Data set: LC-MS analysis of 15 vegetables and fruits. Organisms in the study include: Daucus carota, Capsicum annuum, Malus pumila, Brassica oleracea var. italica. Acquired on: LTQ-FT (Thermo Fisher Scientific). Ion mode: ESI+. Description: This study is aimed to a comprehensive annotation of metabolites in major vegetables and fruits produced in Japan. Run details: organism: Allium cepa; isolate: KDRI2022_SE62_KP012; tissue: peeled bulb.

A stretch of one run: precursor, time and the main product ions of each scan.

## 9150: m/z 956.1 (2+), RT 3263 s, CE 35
mz[567.3] = 0.192 / mz[568.5] = 0.260 / mz[609.4] = 0.341 / mz[878.8] = 0.201 / mz[912.0] = 0.226 / mz[1048.4] = 0.182 / mz[1074.7] = 0.151 / mz[1130.4] = 0.254 / mz[1237.8] = 0.316 / mz[1302.6] = 0.180 / mz[1303.7] = 0.238 / mz[1344.7] = 0.505 / mz[1345.6] = 1.000 / mz[1612.5] = 0.541

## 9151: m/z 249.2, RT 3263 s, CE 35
mz[100.9] = 0.035 / mz[114.2] = 0.040 / mz[115.0] = 0.421 / mz[116.9] = 0.095 / mz[173.0] = 1.000 / mz[175.0] = 0.068 / mz[188.8] = 0.036 / mz[191.0] = 0.048 / mz[193.1] = 0.035 / mz[205.2] = 0.040 / mz[207.1] = 0.035 / mz[208.1] = 0.083 / mz[221.1] = 0.116 / mz[231.0] = 0.409

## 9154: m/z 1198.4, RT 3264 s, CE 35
mz[609.7] = 0.310 / mz[690.3] = 0.403 / mz[805.5] = 0.426 / mz[891.1] = 0.578 / mz[940.2] = 0.476 / mz[960.4] = 0.503 / mz[984.4] = 0.262 / mz[1048.2] = 0.272 / mz[1078.1] = 0.341 / mz[1093.6] = 0.935 / mz[1102.5] = 0.621 / mz[1130.1] = 0.436 / mz[1137.4] = 0.523 / mz[1168.6] = 1.000

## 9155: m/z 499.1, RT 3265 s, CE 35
mz[152.9] = 0.049 / mz[162.9] = 0.024 / mz[177.1] = 0.029 / mz[194.9] = 0.146 / mz[197.1] = 0.031 / mz[215.0] = 0.224 / mz[284.9] = 0.329 / mz[311.0] = 0.026 / mz[342.7] = 0.028 / mz[370.7] = 0.031 / mz[409.1] = 1.000 / mz[442.8] = 0.027 / mz[480.3] = 0.030 / mz[481.1] = 0.059

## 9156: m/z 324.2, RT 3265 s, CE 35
mz[212.0] = 0.024 / mz[268.1] = 1.000 / mz[306.2] = 0.017

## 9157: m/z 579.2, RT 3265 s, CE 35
mz[317.1] = 1.000 / mz[359.2] = 0.089 / mz[383.2] = 0.012 / mz[543.1] = 0.054 / mz[560.5] = 0.032 / mz[561.2] = 0.074 / mz[565.5] = 0.013

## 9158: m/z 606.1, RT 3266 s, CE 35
mz[302.8] = 0.012 / mz[371.4] = 0.013 / mz[373.8] = 0.032 / mz[404.1] = 0.021 / mz[468.0] = 0.020 / mz[476.9] = 1.000 / mz[486.0] = 0.012 / mz[501.1] = 0.370 / mz[508.4] = 0.019 / mz[531.0] = 0.055 / mz[532.8] = 0.015 / mz[560.2] = 0.014 / mz[587.1] = 0.020 / mz[588.1] = 0.125

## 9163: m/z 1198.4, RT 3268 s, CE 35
mz[454.4] = 0.120 / mz[823.7] = 0.183 / mz[873.4] = 0.091 / mz[876.5] = 0.085 / mz[890.3] = 0.152 / mz[1002.5] = 0.151 / mz[1047.3] = 0.202 / mz[1086.0] = 0.134 / mz[1090.9] = 0.148 / mz[1093.4] = 0.289 / mz[1102.7] = 0.320 / mz[1157.2] = 0.113 / mz[1168.6] = 1.000 / mz[1169.3] = 0.087

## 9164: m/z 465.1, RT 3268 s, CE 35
mz[303.1] = 1.000

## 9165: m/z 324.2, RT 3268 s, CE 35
mz[212.0] = 0.034 / mz[268.1] = 1.000 / mz[306.1] = 0.015

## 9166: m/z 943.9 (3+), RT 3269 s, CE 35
mz[456.6] = 0.232 / mz[557.9] = 0.232 / mz[615.7] = 0.208 / mz[667.4] = 0.379 / mz[672.7] = 0.238 / mz[855.7] = 0.356 / mz[898.6] = 0.527 / mz[926.5] = 0.417 / mz[943.7] = 0.454 / mz[1076.7] = 1.000 / mz[1208.4] = 0.577 / mz[1358.9] = 0.196 / mz[1484.6] = 0.826 / mz[1593.1] = 0.489

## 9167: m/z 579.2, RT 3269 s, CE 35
mz[317.1] = 1.000 / mz[359.1] = 0.083 / mz[425.2] = 0.029 / mz[533.0] = 0.014 / mz[543.1] = 0.070 / mz[560.7] = 0.021 / mz[561.3] = 0.070

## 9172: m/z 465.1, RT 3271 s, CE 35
mz[303.0] = 1.000

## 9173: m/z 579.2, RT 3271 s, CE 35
mz[317.0] = 1.000 / mz[359.2] = 0.077 / mz[543.2] = 0.079 / mz[560.6] = 0.033 / mz[561.2] = 0.054

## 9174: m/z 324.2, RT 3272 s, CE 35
mz[212.0] = 0.032 / mz[268.1] = 1.000 / mz[306.3] = 0.019

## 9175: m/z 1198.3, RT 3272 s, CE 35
mz[734.0] = 0.127 / mz[817.6] = 0.123 / mz[900.6] = 0.113 / mz[916.2] = 0.105 / mz[960.7] = 0.639 / mz[961.9] = 0.172 / mz[999.4] = 0.150 / mz[1002.6] = 0.206 / mz[1093.1] = 0.584 / mz[1094.1] = 0.351 / mz[1097.8] = 0.161 / mz[1110.5] = 1.000 / mz[1135.0] = 0.256 / mz[1179.2] = 0.206

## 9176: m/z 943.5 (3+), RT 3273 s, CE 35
mz[609.6] = 0.240 / mz[701.7] = 0.301 / mz[884.2] = 0.447 / mz[890.8] = 0.294 / mz[899.4] = 1.000 / mz[903.2] = 0.246 / mz[1053.8] = 0.476 / mz[1086.5] = 0.336 / mz[1186.1] = 0.674 / mz[1208.6] = 0.397 / mz[1210.9] = 0.384 / mz[1484.4] = 0.270 / mz[1791.5] = 0.437 / mz[1893.7] = 0.284

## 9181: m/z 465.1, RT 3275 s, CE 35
mz[303.0] = 1.000

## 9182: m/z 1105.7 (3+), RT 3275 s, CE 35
mz[719.4] = 0.305 / mz[816.1] = 0.284 / mz[825.5] = 0.331 / mz[832.7] = 0.539 / mz[834.5] = 0.703 / mz[846.3] = 1.000 / mz[965.7] = 0.460 / mz[1097.5] = 0.316 / mz[1113.5] = 0.301 / mz[1182.8] = 0.397 / mz[1240.4] = 0.387 / mz[1382.9] = 0.463 / mz[1634.5] = 0.419 / mz[1665.0] = 0.264

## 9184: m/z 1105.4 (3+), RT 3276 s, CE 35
mz[549.5] = 0.196 / mz[609.2] = 0.231 / mz[818.0] = 0.201 / mz[834.3] = 0.130 / mz[835.6] = 0.250 / mz[1066.4] = 0.237 / mz[1078.3] = 0.339 / mz[1086.6] = 0.154 / mz[1089.2] = 0.577 / mz[1240.0] = 1.000 / mz[1301.3] = 0.142 / mz[1327.7] = 0.280 / mz[1366.9] = 0.177 / mz[1382.9] = 0.156

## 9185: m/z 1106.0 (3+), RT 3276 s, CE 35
mz[550.7] = 0.359 / mz[826.0] = 0.457 / mz[832.8] = 0.487 / mz[834.6] = 0.659 / mz[966.3] = 0.355 / mz[1000.6] = 0.263 / mz[1066.8] = 0.364 / mz[1210.9] = 0.473 / mz[1234.7] = 0.483 / mz[1240.5] = 1.000 / mz[1374.0] = 0.449 / mz[1382.6] = 0.316 / mz[1396.6] = 0.356 / mz[1663.8] = 0.251

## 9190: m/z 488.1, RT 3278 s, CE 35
mz[162.0] = 0.063 / mz[179.1] = 0.090 / mz[201.9] = 0.067 / mz[219.1] = 1.000 / mz[308.2] = 0.077 / mz[329.7] = 0.015 / mz[348.1] = 0.285 / mz[358.9] = 0.806 / mz[391.8] = 0.016 / mz[413.1] = 0.129 / mz[438.3] = 0.013 / mz[459.5] = 0.013 / mz[460.4] = 0.015 / mz[470.2] = 0.062

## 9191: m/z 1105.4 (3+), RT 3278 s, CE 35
mz[678.8] = 0.086 / mz[834.4] = 0.212 / mz[846.5] = 0.105 / mz[943.1] = 0.079 / mz[1000.1] = 0.101 / mz[1032.7] = 0.203 / mz[1058.7] = 0.048 / mz[1087.7] = 0.083 / mz[1091.8] = 1.000 / mz[1267.3] = 0.075 / mz[1367.1] = 0.083 / mz[1396.4] = 0.052 / mz[1633.7] = 0.052 / mz[1664.2] = 0.071

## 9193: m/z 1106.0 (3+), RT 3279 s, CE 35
mz[549.6] = 0.151 / mz[832.2] = 0.176 / mz[832.9] = 0.279 / mz[834.4] = 1.000 / mz[846.5] = 0.152 / mz[1066.8] = 0.477 / mz[1083.4] = 0.171 / mz[1177.1] = 0.204 / mz[1240.2] = 0.883 / mz[1241.3] = 0.151 / mz[1383.7] = 0.377 / mz[1398.0] = 0.256 / mz[1650.0] = 0.268 / mz[1651.2] = 0.156

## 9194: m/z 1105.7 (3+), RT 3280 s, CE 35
mz[806.6] = 0.308 / mz[816.5] = 0.222 / mz[825.5] = 0.189 / mz[832.0] = 0.217 / mz[833.9] = 0.210 / mz[834.7] = 0.303 / mz[846.4] = 0.260 / mz[965.9] = 1.000 / mz[1066.6] = 0.214 / mz[1240.0] = 0.979 / mz[1396.5] = 0.369 / mz[1485.3] = 0.204 / mz[1651.0] = 0.302 / mz[1663.8] = 0.360

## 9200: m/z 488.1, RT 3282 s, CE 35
mz[161.9] = 0.035 / mz[179.0] = 0.078 / mz[202.0] = 0.093 / mz[219.0] = 1.000 / mz[308.1] = 0.096 / mz[330.2] = 0.023 / mz[348.0] = 0.252 / mz[359.0] = 0.728 / mz[386.3] = 0.015 / mz[413.1] = 0.107 / mz[413.9] = 0.013 / mz[461.1] = 0.022 / mz[469.3] = 0.037 / mz[470.2] = 0.021

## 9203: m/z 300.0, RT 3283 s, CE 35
mz[116.9] = 0.023 / mz[122.0] = 0.043 / mz[144.9] = 0.061 / mz[161.9] = 1.000 / mz[178.9] = 0.054 / mz[194.0] = 0.047 / mz[202.1] = 0.023 / mz[209.0] = 0.014 / mz[225.9] = 0.203 / mz[254.1] = 0.017 / mz[264.2] = 0.014 / mz[272.0] = 0.021 / mz[281.2] = 0.055 / mz[282.1] = 0.107

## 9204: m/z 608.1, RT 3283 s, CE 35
mz[219.1] = 0.026 / mz[303.2] = 0.024 / mz[348.4] = 0.016 / mz[380.1] = 0.011 / mz[410.4] = 0.015 / mz[413.3] = 0.012 / mz[477.8] = 0.019 / mz[478.9] = 0.131 / mz[486.1] = 0.082 / mz[503.0] = 0.047 / mz[517.6] = 0.017 / mz[533.2] = 0.014 / mz[576.3] = 0.012 / mz[590.0] = 1.000

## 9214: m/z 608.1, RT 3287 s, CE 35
mz[223.0] = 0.011 / mz[357.0] = 0.030 / mz[411.9] = 0.018 / mz[454.3] = 0.013 / mz[460.9] = 0.014 / mz[478.9] = 0.082 / mz[486.0] = 0.043 / mz[501.0] = 0.019 / mz[502.9] = 0.014 / mz[518.0] = 0.012 / mz[533.1] = 0.014 / mz[550.1] = 0.011 / mz[589.9] = 1.000

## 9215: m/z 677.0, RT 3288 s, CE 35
mz[289.0] = 0.260 / mz[395.0] = 0.318 / mz[455.1] = 0.172 / mz[489.3] = 0.592 / mz[490.2] = 0.291 / mz[515.4] = 0.449 / mz[614.5] = 0.361 / mz[615.9] = 0.305 / mz[618.2] = 0.248 / mz[623.0] = 0.259 / mz[630.8] = 0.429 / mz[635.5] = 0.463 / mz[658.0] = 0.803 / mz[659.1] = 1.000

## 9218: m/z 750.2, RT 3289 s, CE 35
mz[360.3] = 0.391 / mz[524.0] = 0.390 / mz[538.4] = 0.621 / mz[602.8] = 0.472 / mz[630.0] = 0.392 / mz[643.2] = 0.833 / mz[660.1] = 0.405 / mz[675.2] = 0.793 / mz[688.8] = 0.378 / mz[718.1] = 0.366 / mz[731.5] = 1.000 / mz[732.3] = 0.521 / mz[733.0] = 0.551 / mz[736.6] = 0.624

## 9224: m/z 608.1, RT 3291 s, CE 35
mz[219.0] = 0.017 / mz[251.1] = 0.013 / mz[302.0] = 0.010 / mz[303.1] = 0.015 / mz[411.8] = 0.025 / mz[454.1] = 0.022 / mz[461.0] = 0.013 / mz[478.4] = 0.011 / mz[479.0] = 0.054 / mz[486.0] = 0.027 / mz[532.8] = 0.019 / mz[552.1] = 0.018 / mz[590.0] = 1.000

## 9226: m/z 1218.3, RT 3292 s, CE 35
mz[555.2] = 0.703 / mz[557.3] = 0.562 / mz[846.5] = 0.160 / mz[874.2] = 0.421 / mz[875.4] = 0.403 / mz[1047.5] = 0.568 / mz[1072.5] = 0.401 / mz[1178.6] = 1.000 / mz[1199.3] = 0.508 / mz[1209.6] = 0.842

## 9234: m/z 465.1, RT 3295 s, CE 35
mz[303.0] = 1.000 / mz[335.1] = 0.013 / mz[447.2] = 0.010

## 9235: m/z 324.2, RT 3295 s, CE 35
mz[211.9] = 0.030 / mz[268.2] = 1.000 / mz[306.1] = 0.021

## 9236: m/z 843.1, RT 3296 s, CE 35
mz[379.4] = 0.495 / mz[598.4] = 1.000 / mz[632.0] = 0.916 / mz[721.6] = 0.727 / mz[762.4] = 0.491 / mz[767.9] = 0.426 / mz[771.6] = 0.724 / mz[775.4] = 0.399 / mz[806.4] = 0.218 / mz[810.6] = 0.658 / mz[828.6] = 0.358

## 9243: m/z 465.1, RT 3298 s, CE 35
mz[303.0] = 1.000 / mz[335.1] = 0.019

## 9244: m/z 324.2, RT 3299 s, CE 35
mz[212.0] = 0.044 / mz[268.1] = 1.000 / mz[306.0] = 0.018

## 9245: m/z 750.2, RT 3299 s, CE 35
mz[377.9] = 0.167 / mz[485.1] = 0.667 / mz[598.7] = 0.290 / mz[621.1] = 0.768 / mz[629.9] = 0.290 / mz[665.9] = 0.452 / mz[699.9] = 0.922 / mz[701.5] = 0.612 / mz[709.8] = 1.000 / mz[711.9] = 0.414 / mz[714.3] = 0.490 / mz[717.4] = 0.323 / mz[721.5] = 0.471 / mz[731.9] = 0.582

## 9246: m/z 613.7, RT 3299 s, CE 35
mz[209.0] = 0.127 / mz[361.4] = 0.175 / mz[365.7] = 0.170 / mz[433.2] = 0.368 / mz[436.8] = 0.242 / mz[525.2] = 0.108 / mz[548.9] = 0.809 / mz[550.0] = 0.082 / mz[566.4] = 0.148 / mz[568.0] = 0.094 / mz[594.9] = 1.000 / mz[595.6] = 0.451 / mz[596.4] = 0.199 / mz[608.8] = 0.245

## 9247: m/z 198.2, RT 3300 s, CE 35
mz[68.9] = 0.566 / mz[80.8] = 0.563 / mz[82.9] = 1.000 / mz[92.9] = 0.380 / mz[95.0] = 0.646 / mz[96.9] = 0.853 / mz[100.0] = 0.401 / mz[106.9] = 0.544 / mz[114.0] = 0.429 / mz[120.9] = 0.562 / mz[128.0] = 0.385 / mz[152.0] = 0.942 / mz[170.0] = 0.646 / mz[180.0] = 0.768

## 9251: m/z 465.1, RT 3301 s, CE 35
mz[303.0] = 1.000 / mz[335.1] = 0.017

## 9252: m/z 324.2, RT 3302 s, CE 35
mz[212.1] = 0.027 / mz[268.2] = 1.000 / mz[306.1] = 0.018

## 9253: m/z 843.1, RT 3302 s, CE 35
mz[376.2] = 0.145 / mz[555.1] = 0.384 / mz[600.9] = 0.372 / mz[662.1] = 0.287 / mz[714.4] = 0.817 / mz[735.3] = 0.332 / mz[744.6] = 0.243 / mz[752.7] = 0.384 / mz[775.8] = 0.292 / mz[791.6] = 1.000 / mz[815.4] = 0.117 / mz[825.0] = 0.532

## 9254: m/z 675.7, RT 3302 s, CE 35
mz[373.1] = 0.548 / mz[381.4] = 0.407 / mz[388.7] = 0.612 / mz[415.3] = 0.453 / mz[451.5] = 0.500 / mz[513.2] = 0.439 / mz[522.7] = 0.517 / mz[545.0] = 0.392 / mz[559.5] = 0.407 / mz[585.3] = 0.407 / mz[629.7] = 0.513 / mz[631.3] = 0.489 / mz[632.3] = 0.488 / mz[657.8] = 1.000

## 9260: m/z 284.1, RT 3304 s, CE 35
mz[119.0] = 0.014 / mz[146.9] = 1.000 / mz[265.3] = 0.010 / mz[266.1] = 0.039

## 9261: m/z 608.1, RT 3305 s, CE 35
mz[348.2] = 0.019 / mz[376.1] = 0.010 / mz[415.0] = 0.013 / mz[479.8] = 0.019 / mz[552.2] = 0.011 / mz[573.7] = 0.015 / mz[591.9] = 1.000 / mz[602.4] = 0.013

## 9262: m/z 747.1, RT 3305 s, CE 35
mz[281.9] = 0.146 / mz[386.3] = 0.323 / mz[420.2] = 0.301 / mz[510.1] = 0.402 / mz[613.0] = 0.313 / mz[617.1] = 0.235 / mz[620.9] = 0.276 / mz[627.6] = 0.165 / mz[654.6] = 0.156 / mz[665.1] = 0.177 / mz[673.1] = 0.195 / mz[674.4] = 0.204 / mz[714.3] = 0.386 / mz[729.4] = 1.000

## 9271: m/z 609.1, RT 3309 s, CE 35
mz[348.4] = 0.011 / mz[349.2] = 0.024 / mz[414.1] = 0.019 / mz[454.0] = 0.015 / mz[477.8] = 0.011 / mz[478.9] = 0.054 / mz[570.3] = 0.023 / mz[587.8] = 0.025 / mz[590.9] = 1.000 / mz[591.5] = 0.013

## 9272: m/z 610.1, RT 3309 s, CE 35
mz[272.9] = 0.014 / mz[348.2] = 0.023 / mz[462.8] = 0.011 / mz[478.1] = 0.014 / mz[480.1] = 0.029 / mz[520.2] = 0.011 / mz[589.7] = 0.015 / mz[591.9] = 1.000

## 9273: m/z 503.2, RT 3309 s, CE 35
mz[178.0] = 0.014 / mz[326.2] = 0.078 / mz[413.2] = 1.000

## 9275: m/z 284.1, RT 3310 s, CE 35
mz[146.9] = 1.000 / mz[256.1] = 0.012 / mz[266.1] = 0.041

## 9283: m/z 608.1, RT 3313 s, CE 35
mz[348.1] = 0.044 / mz[460.7] = 0.011 / mz[477.9] = 0.024 / mz[589.9] = 1.000

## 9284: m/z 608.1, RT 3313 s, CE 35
mz[348.1] = 0.021 / mz[350.1] = 0.017 / mz[463.0] = 0.011 / mz[477.9] = 0.026 / mz[479.9] = 0.022 / mz[574.2] = 0.012 / mz[576.4] = 0.011 / mz[589.9] = 0.010 / mz[591.9] = 1.000 / mz[592.5] = 0.011

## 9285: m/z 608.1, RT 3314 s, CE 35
mz[299.3] = 0.014 / mz[397.2] = 0.017 / mz[414.2] = 0.011 / mz[453.8] = 0.023 / mz[479.0] = 0.031 / mz[518.9] = 0.016 / mz[547.4] = 0.011 / mz[570.6] = 0.029 / mz[583.4] = 0.014 / mz[587.5] = 0.043 / mz[590.9] = 1.000

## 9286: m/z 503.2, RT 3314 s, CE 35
mz[326.2] = 0.057 / mz[413.2] = 1.000

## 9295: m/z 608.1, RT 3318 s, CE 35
mz[348.1] = 0.026 / mz[413.1] = 0.013 / mz[478.1] = 0.035 / mz[479.0] = 0.014 / mz[590.0] = 1.000

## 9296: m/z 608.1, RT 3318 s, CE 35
mz[349.1] = 0.024 / mz[429.3] = 0.012 / mz[432.4] = 0.011 / mz[478.0] = 0.012 / mz[479.1] = 0.042 / mz[518.8] = 0.011 / mz[564.3] = 0.011 / mz[572.0] = 0.013 / mz[579.3] = 0.034 / mz[589.3] = 0.015 / mz[590.8] = 1.000 / mz[591.5] = 0.013

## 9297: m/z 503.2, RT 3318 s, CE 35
mz[178.0] = 0.014 / mz[326.2] = 0.053 / mz[413.2] = 1.000 / mz[485.2] = 0.014

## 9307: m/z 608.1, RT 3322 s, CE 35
mz[219.0] = 0.012 / mz[348.1] = 0.115 / mz[460.8] = 0.018 / mz[477.9] = 0.035 / mz[479.0] = 0.026 / mz[589.9] = 1.000
